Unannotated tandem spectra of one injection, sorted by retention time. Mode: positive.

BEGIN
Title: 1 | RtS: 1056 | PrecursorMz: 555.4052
m/z;abundance
216.062;23
270.207;17
327.179;36
341.023;16
371.184;100
386.729;19
413.178;20
429.241;27
463.301;23
467.171;41
511.410;57
521.368;63
526.174;17
532.392;19
532.919;33
533.443;17
534.972;21
535.818;28
536.508;38
537.331;31
538.498;19
539.215;22
END

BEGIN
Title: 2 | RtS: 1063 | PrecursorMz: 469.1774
m/z;abundance
299.218;47
300.245;43
328.184;40
335.123;27
337.110;81
339.150;100
341.139;50
378.196;36
385.698;27
391.238;24
392.686;24
398.764;25
399.279;25
406.244;41
413.262;28
426.264;28
432.774;25
433.231;36
434.266;25
441.317;28
447.227;31
467.188;43
END

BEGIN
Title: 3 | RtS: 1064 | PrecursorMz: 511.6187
m/z;abundance
190.928;28
211.115;30
256.252;47
257.089;26
273.011;27
274.272;24
283.175;100
326.997;47
327.180;72
335.100;51
382.834;26
450.183;43
455.332;26
465.250;27
467.256;41
487.903;37
490.039;33
491.139;50
493.184;49
495.101;44
495.410;86
500.741;32
END

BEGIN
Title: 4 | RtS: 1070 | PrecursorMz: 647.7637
m/z;abundance
235.003;13
273.020;5
291.095;12
292.079;3
329.159;12
330.161;4
347.121;12
348.229;3
367.207;3
385.200;30
386.196;8
403.224;5
423.237;5
441.263;100
442.248;22
443.325;4
479.294;4
535.313;6
536.329;3
591.347;49
592.298;24
593.240;4
END

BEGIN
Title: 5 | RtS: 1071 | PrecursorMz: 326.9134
m/z;abundance
123.141;3
133.124;4
159.084;3
180.986;3
184.176;3
186.234;100
187.204;13
233.081;5
245.999;3
253.085;5
254.972;4
265.070;3
284.088;5
286.070;8
296.959;3
299.090;3
300.106;5
301.307;3
304.971;5
306.258;6
307.002;4
309.152;3
END

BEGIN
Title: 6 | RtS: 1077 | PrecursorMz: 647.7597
m/z;abundance
189.147;3
235.006;11
273.115;2
291.110;14
311.134;3
329.122;14
330.186;4
347.183;14
348.219;3
385.192;44
386.201;9
403.295;3
423.178;5
441.264;100
442.243;35
479.181;2
535.287;10
536.329;4
537.290;3
591.369;44
592.324;18
593.328;3
END

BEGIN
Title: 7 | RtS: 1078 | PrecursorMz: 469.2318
m/z;abundance
299.200;32
299.777;31
327.177;36
327.661;29
328.166;31
335.046;31
337.160;92
339.124;82
341.190;50
385.204;45
391.200;27
392.250;26
399.227;29
420.210;27
426.718;24
433.261;45
433.816;36
434.262;34
434.793;24
435.702;25
451.119;23
467.236;100
END

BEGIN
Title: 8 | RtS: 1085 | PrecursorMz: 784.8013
m/z;abundance
401.210;69
403.901;36
415.209;41
425.215;92
444.178;35
493.335;41
504.300;100
520.282;78
572.022;58
594.429;40
599.413;49
628.022;48
645.507;39
684.323;45
684.773;39
695.288;38
739.149;37
741.393;67
763.621;66
764.460;62
764.726;74
767.591;45
END

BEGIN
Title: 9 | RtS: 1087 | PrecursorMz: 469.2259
m/z;abundance
180.991;16
190.870;16
210.043;18
269.085;20
294.069;23
299.293;25
300.092;16
300.724;19
319.210;17
328.177;21
336.129;24
337.109;30
339.082;53
340.180;19
371.241;16
386.710;19
391.113;21
396.200;19
426.755;18
434.961;34
439.753;22
467.165;100
END

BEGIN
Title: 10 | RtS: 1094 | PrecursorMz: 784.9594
m/z;abundance
276.928;55
360.943;61
415.147;49
427.272;49
469.303;42
682.366;41
685.119;90
704.616;43
712.522;49
714.460;51
724.305;42
725.710;41
730.084;60
737.907;50
742.416;50
743.053;45
744.553;69
749.498;46
760.274;44
765.404;43
765.783;100
766.081;42
END

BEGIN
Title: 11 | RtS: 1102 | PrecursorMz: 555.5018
m/z;abundance
239.116;58
371.231;46
454.366;55
455.120;100
455.450;58
456.777;60
463.805;48
474.772;52
476.053;48
492.932;58
494.369;45
495.834;57
509.808;56
524.133;48
529.056;46
532.914;58
535.587;49
536.962;68
537.797;63
539.196;60
552.059;40
552.721;40
END

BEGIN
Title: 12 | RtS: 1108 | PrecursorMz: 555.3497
m/z;abundance
352.088;32
362.880;38
455.140;100
456.227;40
467.284;44
471.084;29
494.656;44
495.986;36
502.603;25
508.773;31
509.151;24
510.620;33
511.298;29
515.847;24
524.284;25
528.898;32
529.287;24
529.919;25
533.464;33
539.299;34
545.397;35
547.867;29
END

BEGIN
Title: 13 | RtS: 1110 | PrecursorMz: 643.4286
m/z;abundance
196.116;34
303.178;18
427.960;21
462.877;17
500.023;49
506.866;35
509.709;15
537.228;25
544.772;17
552.912;20
560.897;21
565.178;22
578.827;21
582.990;28
584.764;18
599.255;100
600.311;21
614.085;20
623.770;16
625.103;18
627.215;18
640.960;24
END

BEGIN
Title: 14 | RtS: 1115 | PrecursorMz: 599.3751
m/z;abundance
375.178;28
432.277;23
440.929;39
493.241;29
501.804;27
511.118;43
524.749;34
525.678;24
541.429;37
551.963;33
552.728;26
555.234;100
557.116;32
571.272;28
573.156;48
574.695;49
578.329;32
579.882;23
580.105;28
580.504;26
580.736;27
596.024;25
END

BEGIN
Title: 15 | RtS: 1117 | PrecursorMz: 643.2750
m/z;abundance
196.076;6
446.116;6
510.116;6
511.232;8
541.897;8
542.467;7
543.085;8
550.811;6
555.301;15
570.116;6
580.656;12
581.248;7
584.294;6
599.200;10
621.554;6
622.178;6
625.049;12
625.295;9
625.991;7
631.554;8
639.284;6
643.285;100
END

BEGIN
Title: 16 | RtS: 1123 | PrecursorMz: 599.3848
m/z;abundance
312.959;26
403.254;41
417.053;27
431.022;31
438.209;31
456.709;27
493.295;78
507.461;45
511.269;54
512.225;36
527.150;50
536.991;40
539.653;100
551.879;55
552.786;47
553.093;71
553.922;33
555.208;46
556.318;73
565.053;26
579.804;46
581.250;31
END

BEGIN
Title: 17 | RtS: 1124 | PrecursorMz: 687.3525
m/z;abundance
361.889;43
444.994;39
465.834;33
496.906;100
497.950;37
511.308;61
555.095;31
556.841;36
581.284;32
586.505;35
587.721;35
608.897;40
614.144;37
626.867;28
640.218;64
643.232;70
644.355;37
668.385;69
669.107;39
669.383;47
678.846;35
685.292;31
END

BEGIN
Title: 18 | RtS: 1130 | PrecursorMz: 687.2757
m/z;abundance
355.209;34
361.863;75
395.397;39
494.156;69
588.272;40
595.909;77
610.023;46
611.539;45
624.536;48
624.845;51
625.899;44
640.292;73
641.221;55
643.175;80
656.210;35
662.854;39
663.027;33
664.901;37
667.023;32
667.773;32
668.192;100
669.413;62
END

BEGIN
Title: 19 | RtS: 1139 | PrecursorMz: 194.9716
m/z;abundance
137.147;52
165.098;61
174.864;34
175.969;10
176.899;100
END

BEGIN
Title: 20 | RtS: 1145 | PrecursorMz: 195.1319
m/z;abundance
122.928;100
176.925;68
END

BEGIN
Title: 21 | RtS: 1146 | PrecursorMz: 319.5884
m/z;abundance
125.076;5
180.928;5
190.146;4
201.241;3
206.147;7
231.057;28
231.285;6
232.048;9
249.071;13
252.178;3
257.147;6
265.007;6
267.086;8
271.085;6
283.070;100
284.110;11
289.062;5
299.866;4
300.235;4
301.097;44
302.162;26
316.335;6
END

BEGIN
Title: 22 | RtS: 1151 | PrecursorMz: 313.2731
m/z;abundance
108.084;24
109.102;51
122.053;19
123.094;57
165.021;17
167.084;17
169.217;49
182.178;27
186.147;39
204.052;14
218.928;25
238.209;11
249.928;25
257.189;99
267.933;100
269.021;13
294.709;17
295.212;17
295.740;13
296.222;66
310.708;11
311.710;26
END

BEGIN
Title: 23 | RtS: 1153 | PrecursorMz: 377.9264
m/z;abundance
128.040;24
145.078;25
154.959;27
156.977;42
159.143;88
171.064;88
177.108;47
182.803;32
183.106;26
237.107;29
249.080;54
252.145;29
253.258;68
267.261;49
269.147;24
281.126;23
282.147;29
295.216;100
308.804;27
309.152;63
337.278;45
341.209;28
END

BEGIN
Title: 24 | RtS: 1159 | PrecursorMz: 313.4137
m/z;abundance
107.053;33
108.973;55
113.147;27
117.959;54
121.084;71
123.007;100
137.116;82
151.022;80
163.147;71
169.084;27
190.928;28
219.115;8
221.115;22
229.084;17
256.147;22
258.272;43
267.178;53
276.178;54
283.772;14
284.209;36
295.022;45
296.269;46
END

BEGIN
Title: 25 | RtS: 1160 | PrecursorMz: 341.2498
m/z;abundance
109.086;26
151.022;13
152.084;33
153.178;30
192.928;31
198.210;100
205.241;26
227.053;28
245.147;14
265.144;22
267.209;13
268.010;53
268.957;37
285.219;44
286.270;12
295.272;27
311.091;57
311.864;10
322.084;42
322.929;16
324.303;33
329.183;14
END

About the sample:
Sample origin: Fungi
Mass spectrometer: amaZon X
Preparation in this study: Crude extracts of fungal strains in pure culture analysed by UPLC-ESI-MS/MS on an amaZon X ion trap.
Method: UPLC-ESI-MS/MS, amaZon X
Setting: root endosphere isolate
Material: crude extract of pure fungal culture
Data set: Metabolomics-based chemotaxonomy of root endophytic fungi - UPLC-ESI-MS/MS dataset
Tags: Endophytes, Fungi
